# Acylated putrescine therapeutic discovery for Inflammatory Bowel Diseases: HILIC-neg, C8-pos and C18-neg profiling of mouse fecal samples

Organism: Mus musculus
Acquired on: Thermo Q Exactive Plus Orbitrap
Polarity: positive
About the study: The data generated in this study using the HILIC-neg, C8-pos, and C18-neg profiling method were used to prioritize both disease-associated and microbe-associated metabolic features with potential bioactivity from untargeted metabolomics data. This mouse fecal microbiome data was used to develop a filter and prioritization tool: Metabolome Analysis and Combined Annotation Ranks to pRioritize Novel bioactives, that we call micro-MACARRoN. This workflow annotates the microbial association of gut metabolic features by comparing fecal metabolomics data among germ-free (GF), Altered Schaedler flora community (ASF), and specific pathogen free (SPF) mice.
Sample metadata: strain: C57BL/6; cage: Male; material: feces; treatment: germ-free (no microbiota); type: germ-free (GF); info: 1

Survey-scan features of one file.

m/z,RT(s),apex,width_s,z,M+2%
667.828,446,1.1e6,9,-,-
369.351,446,9.5e5,3,1,-
789.903,446,3.5e5,7,-,-
655.974,446,2.0e5,7,-,-
574.923,447,3.3e5,6,2,-
410.349,447,2.3e5,4,-,-
586.180,447,4.8e5,6,2,-
775.896,447,4.0e5,7,-,-
775.227,447,4.0e5,7,-,-
736.695,447,3.7e5,4,1,-
608.442,447,2.9e5,8,-,-
607.434,447,2.1e5,4,-,-
650.534,447,5.8e5,9,-,-
668.162,448,1.3e6,9,1,-
797.715,448,3.3e5,3,1,-
992.726,448,2.1e5,10,2,-
655.723,448,2.3e5,6,2,-
776.230,448,2.2e5,6,-,-
653.153,448,1.1e6,9,3,-
430.403,448,5.6e5,5,-,-
668.831,448,3.7e5,8,-,-
631.492,448,3.3e5,5,-,-
970.712,448,3.1e5,9,1,-
839.529,448,2.7e5,4,1,-
634.425,448,2.3e5,3,1,-
861.510,448,5.1e5,3,1,18
651.537,448,2.8e5,9,-,-
760.552,449,5.1e5,7,3,-
553.388,449,8.4e5,4,1,-
575.174,449,5.5e5,6,-,-
564.167,449,4.1e5,8,-,-
656.493,449,3.5e5,8,1,-
553.411,449,2.8e5,7,-,-
644.465,449,2.6e5,5,2,-
648.518,449,2.4e5,5,-,-
745.877,449,6.1e5,7,3,-
1099.708,449,5.6e5,5,-,-
971.214,449,3.6e5,7,-,-
654.156,450,3.6e5,9,-,-
838.936,450,2.1e5,8,-,-
563.916,450,4.1e5,8,-,-
633.710,451,3.8e5,4,-,-
471.382,451,2.2e5,4,-,-
552.910,451,4.1e5,7,-,-
948.699,451,3.7e5,7,2,-
644.716,451,2.9e5,6,-,-
544.508,451,2.3e5,3,1,-
638.477,451,1.2e6,9,3,-
731.201,451,7.1e5,7,3,-
569.384,451,4.7e5,4,1,-
824.595,451,2.4e5,5,-,-
823.926,451,2.2e5,7,1,-
716.526,451,8.8e5,8,-,-
927.188,451,7.7e5,9,-,-
657.591,451,5.6e5,4,1,-
580.529,451,2.9e5,4,1,-
574.482,452,1.1e6,9,1,11
542.154,452,4.8e5,6,2,-
633.459,452,3.1e5,5,2,-
451.375,452,1.0e6,4,1,-
564.430,452,8.6e5,3,1,-
429.393,452,5.0e5,3,-,-
553.161,452,4.5e5,7,-,-
405.372,452,1.1e6,4,1,-
655.491,452,6.9e5,8,-,-
927.689,452,4.8e5,8,-,-
622.954,452,4.1e5,6,-,-
622.704,452,4.0e5,7,2,-
639.480,452,3.4e5,10,-,-
809.919,452,2.8e5,7,-,-
716.860,452,1.1e6,8,-,-
402.393,452,1.0e6,4,1,-
702.520,452,6.4e5,10,-,-
717.195,452,5.7e5,8,3,-
615.497,452,5.6e5,4,1,-
442.403,452,4.0e5,5,1,-
611.948,452,3.9e5,6,-,-
748.695,452,2.4e5,4,-,-
444.419,453,9.5e5,4,1,79
449.374,453,8.9e5,4,1,-
530.897,453,3.6e5,8,-,-
622.453,453,3.3e5,6,1,-
427.377,453,3.1e5,5,1,-
926.686,453,7.6e5,9,-,-
611.697,453,4.4e5,7,-,-
824.260,453,3.0e5,7,-,-
542.405,453,3.0e5,7,-,-
1038.656,453,2.5e5,4,1,-
701.851,453,9.8e5,9,1,-
567.420,453,5.9e5,12,-,-
395.367,453,4.1e5,4,-,-
928.192,453,2.0e5,7,-,-
407.349,454,6.2e5,3,1,-
458.435,454,2.3e5,4,1,-
625.140,454,2.0e5,7,-,-
591.416,454,6.9e5,5,1,-
600.691,454,4.8e5,7,-,-
611.446,454,3.4e5,7,-,-
809.250,454,2.8e5,8,3,-
531.148,454,3.4e5,8,-,-
541.903,454,3.0e5,9,-,-
600.448,454,6.7e5,6,1,-
653.453,454,5.8e5,4,1,-
794.575,454,3.5e5,7,3,-
589.935,454,3.5e5,8,-,-
600.941,455,3.2e5,9,-,-
702.185,455,1.3e6,7,-,-
670.234,455,2.1e5,8,-,-
626.534,456,4.8e5,7,1,-
780.234,456,6.3e5,8,-,-
1022.248,456,2.5e5,7,-,-
780.903,456,2.2e5,8,-,-
631.490,457,9.8e5,4,1,8
589.684,457,5.3e5,8,2,-
589.434,457,4.1e5,7,1,-
520.141,457,2.8e5,6,2,-
519.890,457,2.2e5,8,2,-
687.175,457,1.1e6,10,3,-
485.359,457,2.1e5,8,-,-
779.900,457,4.2e5,7,-,-
1000.235,457,2.8e5,9,1,-
780.569,458,4.2e5,8,-,-
641.352,458,4.2e5,4,2,-
578.929,458,4.0e5,8,-,-
579.179,458,2.0e5,8,-,-
659.227,458,2.9e5,6,-,-
672.500,458,1.3e6,9,3,-
578.678,458,6.0e5,7,-,-
409.344,458,3.7e5,4,1,-
366.139,458,3.3e5,4,-,-
999.734,458,3.0e5,8,1,-
658.976,458,2.1e5,6,-,-
544.508,459,9.0e5,4,1,9
648.471,459,2.8e5,7,-,-
765.224,459,5.5e5,8,3,-
750.549,459,7.8e5,7,-,-
387.361,459,3.5e5,3,-,-
876.603,459,2.0e5,3,-,-
658.493,459,9.4e5,8,-,-
567.671,459,5.2e5,8,2,-
395.367,459,3.8e5,5,1,-
978.222,459,3.8e5,9,2,-
487.377,459,2.8e5,3,1,-
647.970,459,2.8e5,7,-,-
766.227,459,2.7e5,7,-,-
843.607,459,2.2e5,8,3,-
567.922,460,4.4e5,7,-,-
578.427,460,4.4e5,7,-,-
610.379,460,2.9e5,3,2,-
447.275,460,2.1e5,4,-,-
750.883,460,8.9e5,8,3,-
736.877,460,4.0e5,6,-,-
383.366,460,8.3e5,3,1,-
640.586,460,2.0e5,5,-,-
637.214,460,4.4e5,6,2,-
591.497,460,2.4e5,7,-,-
648.221,461,3.5e5,7,2,-
636.963,461,3.2e5,7,2,-
492.440,461,2.2e5,3,-,-
625.957,461,3.8e5,9,-,-
762.502,461,2.3e5,4,1,-
735.873,462,9.5e5,7,3,-
418.425,462,9.1e5,3,1,-
956.209,462,8.7e5,7,-,-
956.711,462,4.9e5,7,1,-
626.208,462,4.7e5,9,-,-
556.529,462,4.6e5,4,1,-
884.542,462,2.9e5,5,1,-
843.273,462,2.2e5,4,-,-
423.380,462,1.2e6,3,1,-
721.867,462,8.3e5,8,-,-
401.398,462,7.7e5,3,1,-
556.414,462,4.1e5,9,2,-
977.720,462,3.6e5,7,-,-
751.552,462,3.3e5,8,-,-
678.507,462,3.0e5,10,-,-
557.166,462,2.7e5,4,-,-
572.524,462,9.0e5,4,1,-
545.909,462,4.0e5,6,-,-
828.932,462,3.2e5,9,3,-
814.591,462,2.9e5,8,-,-
615.452,463,4.6e5,7,-,-
814.257,463,4.2e5,7,-,-
626.709,463,2.5e5,6,-,-
556.665,463,5.5e5,8,-,-
722.201,463,4.5e5,6,-,-
578.513,463,4.5e5,4,1,-
397.367,463,2.6e5,5,-,-
415.356,463,7.8e5,5,-,-
615.201,463,7.5e5,5,-,-
955.707,463,7.2e5,9,-,-
431.351,463,6.3e5,5,1,-
438.346,463,4.6e5,5,1,-
626.457,463,3.9e5,6,-,-
644.488,463,3.2e5,3,-,-
397.346,463,2.7e5,4,-,-
546.160,463,2.3e5,8,-,-
957.212,463,2.1e5,10,-,-
1081.698,463,7.3e5,4,1,25
1040.671,463,5.6e5,5,-,-
